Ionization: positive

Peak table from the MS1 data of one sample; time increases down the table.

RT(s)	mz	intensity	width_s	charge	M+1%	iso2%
649	154.995	1.5e1	5	-	-	-
650	100.008	1.2e1	8	-	-	-
650	201.001	1.1e1	4	-	-	-
651	128.950	3.1e1	5	-	-	-
651	139.991	3.5e1	14	-	-	-
656	115.965	2.4e1	6	-	-	-
656	171.991	1.2e1	4	-	-	-
656	128.951	3.7e1	18	-	-	-
656	111.522	2.2e1	12	-	-	-
657	140.963	1.1e1	4	-	-	-
657	159.964	1.0e1	6	-	-	-
657	112.515	1.6e1	9	-	-	-
657	100.011	1.3e1	9	-	-	-
658	366.380	9.1e0	4	-	-	-
658	184.986	2.5e1	4	-	-	-
659	113.013	1.2e1	5	-	-	-
659	259.207	1.0e1	5	-	-	-
659	171.985	7.1e0	4	-	-	-
659	139.986	3.9e1	16	-	-	-
660	143.962	2.4e1	2	-	-	-
660	140.995	1.5e1	3	-	-	-
660	102.094	8.1e0	12	-	-	-
660	169.980	8.1e0	5	-	-	-
660	139.989	4.3e1	16	-	-	-
660	115.968	2.3e1	6	-	-	-
661	595.284	1.6e1	4	-	-	-
661	182.981	2.7e1	5	-	-	-
662	114.963	7.1e0	4	-	-	-
662	158.004	1.6e1	9	-	-	-
663	112.519	1.8e1	10	-	-	-
663	432.880	1.3e1	3	-	-	-
663	142.989	8.9e0	3	-	-	-
664	153.983	9.1e0	4	-	-	-
665	114.970	8.1e0	3	-	-	-
665	499.317	1.1e1	3	-	-	-
665	701.388	9.1e0	5	-	-	-
666	115.964	3.0e1	4	-	-	-
666	111.981	1.8e1	20	-	-	-
667	143.959	1.9e1	4	-	-	-
669	102.088	1.2e1	4	-	-	-
669	200.999	8.1e0	3	-	-	-
669	169.978	1.3e1	6	-	-	-
669	112.963	1.2e1	4	-	-	-
670	558.169	5.8e1	5	-	-	-
670	527.243	5.3e1	5	1	31	-
670	247.058	1.4e1	2	-	-	-
670	469.233	5.6e1	5	-	-	-
670	1009.505	4.9e1	3	-	-	-
670	488.259	3.7e1	3	-	-	-
670	259.209	2.6e1	3	-	-	-
670	563.182	1.7e1	5	-	-	-
670	466.120	8.1e0	4	-	-	-
671	559.178	4.8e1	4	-	-	-
671	186.957	3.1e1	5	-	-	-
671	469.110	1.9e1	3	-	-	-
671	489.272	1.0e1	3	-	-	-
671	281.081	1.2e1	6	-	-	-
672	111.519	3.1e1	16	-	-	-
672	243.889	1.1e1	4	-	-	-
673	128.955	3.5e1	20	-	-	-
673	130.967	2.2e1	5	-	-	-
673	983.526	1.0e1	3	-	-	-
673	137.965	9.1e0	6	-	-	-
673	337.273	5.7e1	6	-	-	-
674	392.186	1.2e1	5	-	-	-
675	112.959	1.5e1	3	-	-	-
675	335.173	1.7e1	4	-	-	-
675	453.236	1.3e1	5	-	-	-
675	102.090	8.8e0	6	-	-	-
676	240.105	3.2e1	5	-	-	-
676	287.628	2.7e1	4	-	-	-
676	101.013	8.1e0	9	-	-	-
677	452.241	5.8e1	3	-	-	-
677	287.120	1.1e1	5	-	-	-
677	542.327	3.1e1	4	-	-	-
677	115.965	2.3e1	11	-	-	-
677	241.892	1.5e1	8	-	-	-
677	366.365	1.5e1	4	-	-	-
678	117.963	1.2e1	11	-	-	-
679	141.958	5.6e1	9	-	-	-
679	113.014	1.4e1	10	-	-	-
679	632.197	4.9e1	4	-	-	-
679	637.201	3.9e1	3	1	44	41
680	101.508	1.0e1	5	-	-	-
680	561.267	5.8e1	3	-	-	-
680	128.952	2.8e1	6	-	-	-
680	184.986	2.7e1	9	-	-	-
681	261.221	5.7e1	4	-	-	-
681	335.260	5.4e1	6	-	-	-
681	141.963	6.0e1	6	-	-	-
681	532.349	4.9e1	4	-	-	-
681	286.118	1.3e1	5	-	-	-
681	130.010	1.0e1	4	-	-	-
682	568.233	2.7e1	7	-	-	-
682	143.957	2.3e1	4	-	-	-
682	533.360	1.7e1	5	-	-	-
682	569.234	2.4e1	5	-	-	-
682	101.073	1.9e1	6	-	-	-
682	279.237	1.2e1	4	-	-	-
682	157.998	9.0e0	3	-	-	-
683	355.282	1.9e1	6	-	-	-
683	112.975	9.0e0	5	-	-	-
684	111.983	1.4e1	7	-	-	-
684	142.963	9.1e0	4	-	-	-
685	182.980	2.5e1	5	-	-	-
685	111.517	2.3e1	4	-	-	-
685	139.990	3.3e1	3	-	-	-
685	115.966	3.1e1	31	-	-	-
686	366.370	2.0e1	8	-	-	-
686	101.069	1.3e1	13	-	-	-
686	401.295	7.2e0	3	-	-	-
686	141.960	5.6e1	15	-	-	-
686	139.021	7.1e0	8	-	-	-
688	139.984	2.8e1	3	-	-	-
688	241.887	1.6e1	5	-	-	-
688	124.962	8.1e0	6	-	-	-
688	101.508	7.4e0	16	-	-	-
688	110.018	3.7e1	18	-	-	-
688	484.378	9.1e0	4	-	-	-
688	577.179	9.1e0	4	-	-	-
688	367.372	8.1e0	6	-	-	-
689	128.952	2.8e1	5	-	-	-
689	143.960	2.5e1	3	-	-	-
689	140.992	1.6e1	4	-	-	-
689	186.969	4.3e1	4	-	-	-
689	460.277	2.2e1	3	-	-	-
690	117.962	1.2e1	6	-	-	-
690	102.094	1.0e1	6	-	-	-
690	156.990	1.2e1	7	-	-	-
690	410.198	8.2e0	4	-	-	-
691	559.177	3.0e1	4	-	-	-
691	114.014	1.1e1	4	-	-	-
691	527.238	3.8e1	4	-	-	-
691	259.207	3.3e1	4	-	-	-
691	113.013	1.9e1	4	-	-	-
692	561.187	3.7e1	5	-	-	-
692	111.521	3.5e1	8	-	-	-
692	471.132	2.1e1	7	-	-	-
692	111.982	2.0e1	10	-	-	-
692	1011.502	1.4e1	5	-	-	-
692	620.237	8.1e0	3	-	-	-
692	563.193	3.5e1	6	-	-	-
692	111.979	1.3e1	6	-	-	-
692	574.245	1.1e1	4	-	-	-
692	288.129	9.4e0	4	-	-	-
692	564.177	9.1e0	4	-	-	-
692	287.122	9.1e0	5	-	-	-
693	489.264	5.1e1	4	-	-	-
693	113.963	4.4e1	5	-	-	-
693	529.250	4.2e1	4	-	-	-
693	289.629	9.3e0	3	-	-	-
694	143.965	3.0e1	3	-	-	-
695	154.991	1.9e1	3	-	-	-
695	113.016	2.1e1	18	-	-	-
695	144.979	1.1e1	2	-	-	-
696	560.369	2.2e1	5	-	-	-
696	110.516	8.1e0	7	-	-	-
696	143.962	3.0e1	9	-	-	-
696	568.231	2.7e1	4	-	-	-
696	241.885	1.6e1	5	-	-	-
697	568.242	3.2e1	5	-	-	-
697	366.374	3.0e1	5	-	-	-
697	497.314	2.9e1	4	-	-	-
697	538.307	2.3e1	6	-	-	-
697	533.345	1.7e1	5	-	-	-
697	199.990	8.1e0	4	-	-	-
698	158.002	1.8e1	6	-	-	-
699	113.964	4.4e1	15	-	-	-
699	186.963	3.1e1	3	-	-	-
700	139.989	4.2e1	14	-	-	-
700	367.375	9.1e0	7	-	-	-
700	101.506	7.1e0	8	-	-	-
701	169.985	9.8e0	4	-	-	-
701	142.981	9.1e0	9	-	-	-
701	140.996	2.1e1	7	-	-	-
701	111.978	1.2e1	5	-	-	-
702	186.956	3.1e1	4	-	-	-
702	128.951	2.7e1	16	-	-	-
702	159.966	1.2e1	12	-	-	-
702	117.958	1.1e1	9	-	-	-
702	169.975	1.1e1	5	-	-	-
702	137.965	9.1e0	5	-	-	-
702	102.128	7.1e0	4	-	-	-
703	165.990	1.4e1	5	-	-	-
703	102.507	7.1e0	6	-	-	-
704	115.962	3.0e1	4	1	7	-
704	110.017	3.5e1	14	-	-	-
704	651.246	8.1e0	5	-	-	-
705	125.969	7.8e0	6	-	-	-
706	143.959	3.5e1	4	-	-	-
706	350.153	1.2e1	4	-	-	-
706	130.965	2.5e1	7	-	-	-
706	138.976	1.1e1	3	-	-	-
707	186.960	3.9e1	5	-	-	-
707	182.188	8.1e0	5	-	-	-
708	111.983	1.3e1	6	-	-	-
709	101.508	8.1e0	7	-	-	-
709	258.887	1.1e1	6	-	-	-
709	144.981	1.0e1	3	-	-	-
709	478.282	7.1e0	4	-	-	-
